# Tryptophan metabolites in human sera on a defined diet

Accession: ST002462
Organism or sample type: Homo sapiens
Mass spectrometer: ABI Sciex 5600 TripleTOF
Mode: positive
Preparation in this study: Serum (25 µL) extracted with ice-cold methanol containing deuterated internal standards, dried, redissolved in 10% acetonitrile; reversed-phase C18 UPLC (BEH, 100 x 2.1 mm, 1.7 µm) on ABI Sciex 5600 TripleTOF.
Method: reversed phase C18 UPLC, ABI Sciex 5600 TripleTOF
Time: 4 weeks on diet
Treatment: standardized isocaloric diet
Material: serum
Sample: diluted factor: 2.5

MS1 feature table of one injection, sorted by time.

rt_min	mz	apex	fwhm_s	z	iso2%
14.38	153.141	9.9e1	18	-	-
14.38	291.301	7.0e1	16	-	-
14.41	371.229	3.5e2	14	-	-
14.41	353.219	3.3e2	9	-	-
14.41	283.431	3.2e2	14	-	-
14.41	383.333	1.1e2	34	-	-
14.45	172.150	4.1e2	14	-	-
14.45	453.880	2.3e2	9	-	-
14.45	273.252	1.9e2	9	-	-
14.45	493.715	1.7e2	11	3	-
14.45	291.260	1.5e2	25	-	-
14.49	472.884	7.4e2	9	2	-
14.49	469.383	3.2e2	25	-	-
14.49	495.369	3.0e2	16	-	-
14.49	461.893	2.0e2	11	-	-
14.49	415.200	1.8e2	14	-	-
14.49	292.258	1.3e2	18	-	-
14.53	279.190	6.5e2	11	1	-
14.53	348.328	4.1e2	12	-	-
14.53	245.253	4.0e2	14	-	-
14.53	52.020	3.5e2	48	-	-
14.53	155.121	2.8e2	25	-	-
14.53	431.361	2.6e2	9	-	-
14.53	480.692	1.9e2	18	3	-
14.53	194.135	1.6e2	23	-	-
14.53	104.115	1.3e2	21	-	-
14.53	150.041	1.1e2	18	-	-
14.53	171.117	9.4e1	18	-	-
14.57	443.236	6.3e2	9	-	-
14.57	484.382	4.2e2	9	-	-
14.57	430.430	3.0e2	14	-	-
14.57	461.380	2.6e2	32	-	-
14.57	479.040	1.5e2	14	-	-
14.57	385.384	1.5e2	25	-	-
14.57	361.316	1.4e2	16	-	-
14.57	395.310	1.3e2	21	-	-
14.57	417.345	1.3e2	34	-	-
14.57	207.195	1.1e2	23	-	-
14.57	241.276	1.1e2	32	-	-
14.61	442.354	4.1e2	18	2	-
14.61	450.869	4.0e2	18	2	-
14.61	297.276	2.9e2	23	-	-
14.61	419.365	2.8e2	25	-	-
14.61	239.262	2.7e2	14	-	-
14.61	466.013	1.9e2	18	-	-
14.61	356.229	1.8e2	14	-	-
14.61	383.359	1.5e2	25	-	-
14.61	494.381	1.3e2	25	-	-
14.61	136.074	1.1e2	32	-	-
14.61	69.998	9.9e1	74	-	-
14.61	126.972	9.4e1	41	-	-
14.64	389.313	7.1e2	9	1	-
14.64	278.240	6.0e2	14	-	-
14.64	219.197	5.7e2	18	-	-
14.64	319.260	3.0e2	23	-	-
14.64	354.234	2.8e2	14	-	-
14.64	393.340	2.5e2	11	-	-
14.64	346.309	1.4e2	14	-	-
14.64	324.326	1.2e2	46	-	-
14.64	279.124	1.0e2	32	-	-
14.64	377.313	9.5e1	14	-	-
14.64	373.313	9.1e1	25	-	-
14.64	261.157	8.7e1	21	-	-
14.64	464.693	7.7e1	14	-	-
14.68	223.192	7.3e2	16	-	-
14.68	250.238	4.7e2	11	-	-
14.68	251.226	3.1e2	23	-	-
14.68	55.011	2.8e2	25	-	-
14.68	443.355	2.3e2	21	-	-
14.68	111.125	7.5e1	34	-	-
14.72	468.363	5.3e2	7	-	-
14.72	355.294	2.0e2	23	-	-
14.76	170.171	7.4e2	9	-	-
14.76	147.130	6.3e2	11	-	-
14.76	153.141	4.5e2	9	-	-
14.76	226.240	4.4e2	9	-	-
14.76	431.833	2.2e2	21	-	-
14.76	420.338	2.0e2	21	-	-
14.76	428.852	1.9e2	11	2	-
14.76	391.374	1.6e2	28	-	-
14.76	255.223	1.6e2	18	-	-
14.76	423.396	1.4e2	9	-	-
14.76	191.199	9.8e1	14	-	-
14.76	51.012	5.2e1	18	-	-
14.80	481.324	5.8e2	16	-	-
14.80	192.155	4.3e2	18	-	-
14.80	422.813	3.3e2	30	-	-
14.80	451.339	2.0e2	21	-	-
14.80	424.321	1.6e2	14	-	-
14.80	365.305	1.5e2	14	-	-
14.80	469.388	1.4e2	21	-	-
14.80	299.255	8.5e1	25	-	-
14.84	266.201	7.9e2	5	-	-
14.84	193.177	7.4e2	18	-	-
14.84	229.223	7.2e2	11	-	-
14.84	222.206	5.9e2	14	-	-
14.84	493.395	4.8e2	21	2	-
14.84	198.205	4.8e2	9	-	-
14.84	175.164	3.9e2	23	-	-
14.84	167.122	3.3e2	14	-	-
